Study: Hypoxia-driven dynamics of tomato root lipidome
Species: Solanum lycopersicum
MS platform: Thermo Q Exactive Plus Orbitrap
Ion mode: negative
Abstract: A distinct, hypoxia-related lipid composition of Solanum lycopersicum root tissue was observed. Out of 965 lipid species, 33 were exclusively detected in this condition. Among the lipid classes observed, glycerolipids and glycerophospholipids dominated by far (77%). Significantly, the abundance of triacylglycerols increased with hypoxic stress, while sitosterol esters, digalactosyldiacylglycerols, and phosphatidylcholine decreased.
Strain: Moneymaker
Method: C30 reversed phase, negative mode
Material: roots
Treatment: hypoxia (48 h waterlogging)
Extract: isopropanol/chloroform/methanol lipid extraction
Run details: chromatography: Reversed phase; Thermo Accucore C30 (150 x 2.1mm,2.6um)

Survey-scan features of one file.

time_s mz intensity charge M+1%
1465 644.181 6.1e4 - -
1465 186.887 5.8e4 - -
1465 189.888 5.2e4 - -
1465 157.900 5.1e4 - -
1467 222.878 3.1e5 - -
1467 916.701 3.1e5 1 46
1467 113.925 2.8e5 - -
1467 220.877 2.4e5 - -
1467 133.922 2.4e5 - -
1467 117.918 1.8e5 - -
1467 162.892 1.4e5 - -
1467 342.855 1.4e5 - -
1467 190.888 1.3e5 - -
1467 218.877 1.3e5 - -
1467 341.857 1.2e5 - -
1467 187.888 1.1e5 - -
1467 160.892 9.7e4 - -
1467 159.893 9.0e4 - -
1467 206.972 8.9e4 - -
1467 213.910 8.7e4 - -
1467 738.662 8.0e4 1 49
1467 180.972 7.7e4 - -
1467 290.866 6.5e4 - -
1467 134.920 6.1e4 - -
1467 343.853 6.0e4 - -
1467 340.860 6.0e4 - -
1467 299.919 5.3e4 - -
1467 288.865 5.0e4 - -
1467 101.923 5.0e4 - -
1467 287.866 5.0e4 - -
1469 117.927 4.8e5 - -
1469 118.923 1.4e5 - -
1469 160.917 1.2e5 - -
1469 212.849 9.5e4 - -
1469 112.998 7.4e4 - -
1469 209.849 6.3e4 - -
1469 336.856 5.0e4 - -
1469 158.967 4.9e4 - -
1470 231.931 3.3e5 - -
1470 134.893 2.9e5 - -
1470 136.890 1.2e5 - -
1470 210.848 7.3e4 - -
1470 206.850 7.0e4 - -
1470 208.848 5.5e4 - -
1472 353.212 1.2e5 1 30
1472 371.224 1.1e5 1 20
1473 383.259 4.3e5 1 33
1473 415.224 1.9e5 1 29
1473 793.657 7.3e4 - -
1473 839.662 6.0e4 - -
1473 989.579 5.7e4 - -
1475 114.933 2.3e5 - -
1475 885.683 8.4e4 1 74
1477 112.945 1.6e5 - -
1477 768.672 9.5e4 1 48
1478 370.222 4.8e5 - -
1478 156.980 3.9e5 - -
1478 226.978 3.3e5 - -
1478 189.920 2.1e5 - -
1478 101.932 1.9e5 - -
1478 112.980 1.9e5 - -
1478 142.928 1.7e5 - -
1478 551.199 1.7e5 1 26
1478 597.188 1.4e5 1 34
1478 726.662 1.3e5 1 46
1478 643.178 1.2e5 - -
1478 130.928 1.2e5 - -
1478 437.206 1.1e5 1 33
1478 248.960 9.4e4 - -
1478 407.169 9.1e4 - -
1478 926.686 6.0e4 1 42
1478 233.930 4.9e4 - -
1480 997.748 2.0e5 1 58
1480 193.931 5.3e4 - -
1482 845.651 6.9e4 1 61
1484 738.662 1.8e5 1 48
1485 239.059 5.2e4 - -
1486 112.998 7.5e4 - -
1488 817.650 6.1e4 1 64
1492 158.967 5.1e4 - -
1494 942.717 3.2e5 1 57
1494 113.925 3.0e5 - -
1494 551.199 2.7e5 1 29
1494 133.922 2.5e5 - -
1494 597.189 2.3e5 1 45
1494 160.973 2.1e5 - -
1494 235.085 1.7e5 - -
1494 156.894 1.1e5 - -
1494 102.930 6.0e4 - -
1496 113.023 3.1e5 - -
1496 114.933 2.3e5 - -
1496 216.879 2.1e5 - -
1496 189.920 2.0e5 - -
1496 100.924 1.9e5 - -
1496 142.928 1.9e5 - -
1496 236.083 1.8e5 - -
1496 342.855 1.5e5 - -
1496 118.925 1.2e5 - -
1496 159.893 1.1e5 - -
1496 206.972 9.3e4 - -
1496 340.859 6.7e4 - -
1496 158.892 6.3e4 - -
1496 292.868 6.2e4 - -
1496 105.018 6.0e4 - -
1496 192.890 5.6e4 - -
1496 257.908 5.4e4 - -
1496 101.923 5.4e4 - -
1497 118.923 2.3e5 - -
1497 261.914 2.0e5 - -
1497 162.892 1.6e5 - -
1497 190.888 1.6e5 - -
1497 180.972 1.6e5 - -
1497 145.930 1.4e5 - -
1497 341.857 1.3e5 - -
1497 218.877 1.3e5 - -
1497 188.887 1.3e5 - -
1497 187.888 1.2e5 - -
1497 290.866 1.2e5 - -
1497 213.910 1.2e5 - -
1497 294.950 1.1e5 - -
1497 271.016 9.7e4 - -
1497 183.897 9.2e4 - -
1497 299.919 8.6e4 - -
1497 287.866 8.5e4 - -
1497 251.885 8.4e4 - -
1497 288.865 7.8e4 - -
1497 332.827 7.7e4 - -
1497 164.894 7.5e4 - -
1497 161.893 6.4e4 - -
1497 333.856 6.2e4 - -
1497 329.901 6.1e4 - -
1499 222.878 3.5e5 - -
1499 197.962 1.3e5 - -
1499 184.889 1.2e5 - -
1499 280.898 8.7e4 - -
1499 200.858 8.4e4 - -
1499 210.916 7.8e4 - -
1499 118.935 7.0e4 - -
1499 319.873 6.9e4 - -
1499 284.867 6.7e4 - -
1499 241.856 6.6e4 - -
1499 134.921 6.5e4 - -
1499 334.855 6.2e4 - -
1499 222.030 6.1e4 - -
1499 163.839 6.0e4 - -
1499 330.857 6.0e4 - -
1499 186.887 5.7e4 - -
1499 158.968 5.2e4 - -
1499 165.836 5.0e4 - -
1500 145.922 4.0e5 1 11
1500 219.878 2.4e5 - -
1500 101.932 1.8e5 - -
1500 221.878 1.7e5 - -
1500 258.901 1.7e5 - -
1500 224.880 1.7e5 - -
1500 643.178 1.3e5 1 54
1500 407.169 1.2e5 1 20
1500 127.039 1.0e5 - -
1500 131.914 9.4e4 - -
1500 336.856 9.1e4 - -
1500 189.888 7.4e4 - -
1500 157.900 6.5e4 - -
1500 176.912 6.1e4 - -
1500 128.927 5.0e4 - -
1500 173.868 5.0e4 - -
1502 220.877 2.5e5 - -
1502 112.946 2.1e5 - -
1502 117.918 1.8e5 - -
1502 437.206 1.6e5 1 23
1502 113.024 1.6e5 - -
1502 148.938 8.3e4 - -
1502 236.930 6.2e4 - -
1502 170.832 5.8e4 - -
1502 168.835 5.6e4 - -
1504 134.893 3.4e5 - -
1504 212.849 1.2e5 - -
1504 160.892 1.2e5 - -
1504 959.731 9.8e4 - -
1504 158.892 6.2e4 - -
1504 214.851 5.8e4 - -
1504 180.859 5.0e4 - -
1505 131.034 2.1e5 - -
1505 136.890 1.1e5 - -
1505 209.849 1.1e5 - -
1505 210.848 9.9e4 - -
1505 206.850 9.1e4 - -
1505 208.848 7.5e4 - -
1507 696.651 3.7e5 1 47
1508 752.677 9.6e4 1 49
1508 721.463 6.9e4 - -
1512 842.664 9.7e4 1 44
1515 859.667 3.5e5 1 55
1515 127.039 9.1e4 - -
1515 313.079 6.6e4 - -
1517 239.059 1.0e5 - -
1517 165.040 7.8e4 - -
1517 545.494 5.0e4 - -
1519 740.678 1.3e5 - -
1519 314.097 5.5e4 - -
1520 145.922 3.9e5 - -
1520 197.962 1.5e5 - -
1520 341.857 1.3e5 - -
1520 180.972 1.3e5 - -
1520 112.998 9.1e4 - -
1520 183.897 8.3e4 - -
1520 118.935 6.9e4 - -
1520 251.885 6.5e4 - -
1520 173.868 5.6e4 - -
1520 158.892 5.6e4 - -
1520 246.852 5.1e4 - -
1520 343.852 5.0e4 - -
1522 170.832 1.2e5 - -
1522 973.748 1.2e5 - -
1522 336.856 8.6e4 - -
1522 334.855 6.9e4 - -
1523 113.023 3.1e5 - -
1523 333.856 5.7e4 - -
1525 100.924 1.8e5 - -
1525 127.039 1.1e5 - -
1525 208.848 9.7e4 - -
1525 168.835 8.5e4 - -
1525 157.900 7.4e4 - -
1525 172.829 5.5e4 - -
1525 190.859 5.2e4 - -
1527 138.018 3.4e5 - -
1527 842.664 9.6e4 - -
1527 165.836 8.9e4 - -
1527 163.839 8.7e4 - -
1527 196.878 5.6e4 - -
1527 101.923 5.2e4 - -
1528 145.049 4.4e5 - -
1528 114.933 2.4e5 - -
1528 159.978 2.3e5 - -
1528 643.178 1.5e5 1 55
1528 131.914 1.1e5 - -
1528 289.866 6.0e4 - -
1528 158.892 5.8e4 - -
1530 145.922 4.3e5 1 9
1530 156.980 3.6e5 - -
1530 112.980 2.5e5 - -
1530 118.923 2.5e5 - -
1530 133.922 2.4e5 1 10
1530 112.945 2.3e5 - -
1530 142.928 1.9e5 - -
1530 258.901 1.7e5 - -
1530 160.917 1.5e5 - -
1530 407.169 1.4e5 1 22
1530 182.988 1.4e5 - -
1530 213.910 1.3e5 - -
1530 271.016 1.3e5 - -
1530 228.905 1.2e5 - -
1530 130.928 1.1e5 - -
1530 287.866 9.9e4 - -
1530 299.919 9.8e4 - -
1530 294.950 9.5e4 - -
1530 280.898 8.8e4 - -
1530 200.858 8.7e4 - -
1530 210.916 7.3e4 - -
1530 241.856 7.2e4 - -
1530 112.978 6.7e4 - -
1530 102.930 6.7e4 - -
1530 159.029 6.7e4 - -
1530 286.865 6.5e4 - -
1530 134.921 6.4e4 - -
1530 248.849 5.8e4 - -
1531 113.925 3.1e5 - -
1531 551.199 2.6e5 1 31
1531 112.988 2.5e5 - -
1531 597.189 2.4e5 1 38
1531 101.932 2.1e5 - -
1531 437.206 1.9e5 1 33
1531 710.667 9.6e4 - -
1531 319.872 8.3e4 - -
1531 176.912 7.7e4 - -
1533 844.739 9.7e4 - -
1533 160.978 8.8e4 - -
1533 483.196 6.0e4 - -
1535 885.683 4.9e5 1 66
1538 112.998 8.1e4 - -
1540 239.059 1.6e5 - -
1541 313.079 1.2e5 - -
1541 722.471 8.3e4 2 84
1541 223.028 8.1e4 - -
1541 754.693 5.4e4 - -
1541 195.991 5.0e4 - -
1543 710.667 9.1e4 - -
1544 127.039 1.2e5 - -
1544 868.680 1.2e5 - -
1544 180.859 7.7e4 - -
1544 135.894 5.7e4 - -
1546 145.049 4.2e5 - -
1546 112.980 2.0e5 - -
1546 194.853 5.4e4 - -
1548 117.935 4.6e5 - -
1548 112.981 1.8e5 - -
1548 112.998 9.8e4 - -
1548 336.856 7.0e4 - -
1548 333.856 5.3e4 - -
1549 112.946 2.0e5 - -
1549 643.178 1.1e5 - -
1549 644.181 7.6e4 - -
1549 330.857 6.3e4 - -
1551 145.922 3.3e5 - -
1553 551.199 5.0e5 1 27
1553 197.962 4.4e5 - -
1553 146.922 3.3e5 - -
1553 180.972 2.9e5 - -
1553 899.698 2.4e5 1 67
1553 165.836 1.9e5 - -
1553 170.832 1.9e5 - -
1553 163.839 1.7e5 - -
1553 154.973 1.7e5 - -
1553 341.857 1.5e5 - -
1553 342.855 1.4e5 - -
1553 183.897 1.4e5 - -
1553 241.856 1.4e5 - -
1553 280.898 1.3e5 - -
1553 168.835 1.2e5 - -
1553 260.916 1.1e5 - -
1553 195.024 1.1e5 - -
1553 173.868 9.7e4 - -
1553 172.829 9.3e4 - -
1553 251.885 8.8e4 - -
1553 158.892 8.6e4 - -
1553 129.878 8.2e4 - -
1553 237.080 7.9e4 - -
1553 293.049 7.5e4 - -
1553 329.902 6.9e4 - -
1553 190.859 6.9e4 - -
1553 139.907 6.6e4 - -
1553 243.853 6.6e4 - -
1553 359.190 6.4e4 - -
1553 314.097 6.3e4 - -
1553 246.852 6.2e4 - -
1553 167.833 6.1e4 - -
1553 193.027 5.7e4 - -
1553 175.865 5.5e4 - -
1553 320.060 5.3e4 - -
1553 192.856 5.1e4 - -
1553 193.931 5.1e4 - -
1554 106.917 7.2e4 - -
1556 856.680 1.8e5 1 48
1559 239.060 1.4e5 - -
1559 165.040 9.8e4 - -
1559 313.079 8.1e4 - -
1559 223.028 5.1e4 - -
1561 112.945 1.8e5 - -
1562 551.199 3.0e5 - -
1562 597.189 2.1e5 1 44
1562 112.980 2.1e5 - -
1562 271.016 1.8e5 - -
1562 112.981 1.5e5 - -
1562 280.898 1.2e5 - -
1562 213.910 1.1e5 - -
1562 294.950 1.0e5 - -
1562 319.873 8.1e4 - -
1564 336.856 6.8e4 - -
1566 112.946 1.6e5 - -
1566 176.858 5.8e4 - -
1566 334.855 5.7e4 - -
1567 212.849 2.8e5 - -
1567 210.848 1.9e5 - -
1567 208.848 1.5e5 - -
1567 174.860 6.6e4 - -
1567 177.859 6.3e4 - -
1567 193.854 5.2e4 - -
1569 134.893 5.2e5 - -
1569 116.919 5.1e5 - -
1569 206.850 1.9e5 - -
1569 135.894 6.4e4 - -
1569 195.991 5.8e4 - -
1570 112.980 2.0e5 - -
1570 136.890 1.4e5 - -
1572 882.696 1.9e5 1 57
1572 211.850 1.0e5 - -
1572 214.846 9.6e4 - -
1572 196.854 7.2e4 - -
1572 178.858 5.7e4 - -
1574 113.023 2.7e5 - -
1574 209.849 2.1e5 - -
1574 214.851 1.3e5 - -
1574 180.859 9.6e4 - -
1574 724.683 7.5e4 1 54
1574 194.853 6.7e4 - -
1577 913.714 4.7e5 1 56
1577 239.060 9.7e4 - -
1580 145.049 4.5e5 - -
1580 112.946 1.9e5 - -
1580 887.698 1.7e5 1 58
1580 112.991 5.5e4 - -
1582 116.919 4.5e5 - -
1583 407.169 1.8e5 - -
1583 643.179 8.9e4 - -
1585 190.859 9.3e4 - -
1585 112.998 8.6e4 - -
1587 280.898 1.9e5 - -
1587 158.892 1.0e5 - -
1588 216.879 5.1e5 - -
1588 154.973 3.8e5 - -
1588 165.836 3.3e5 - -
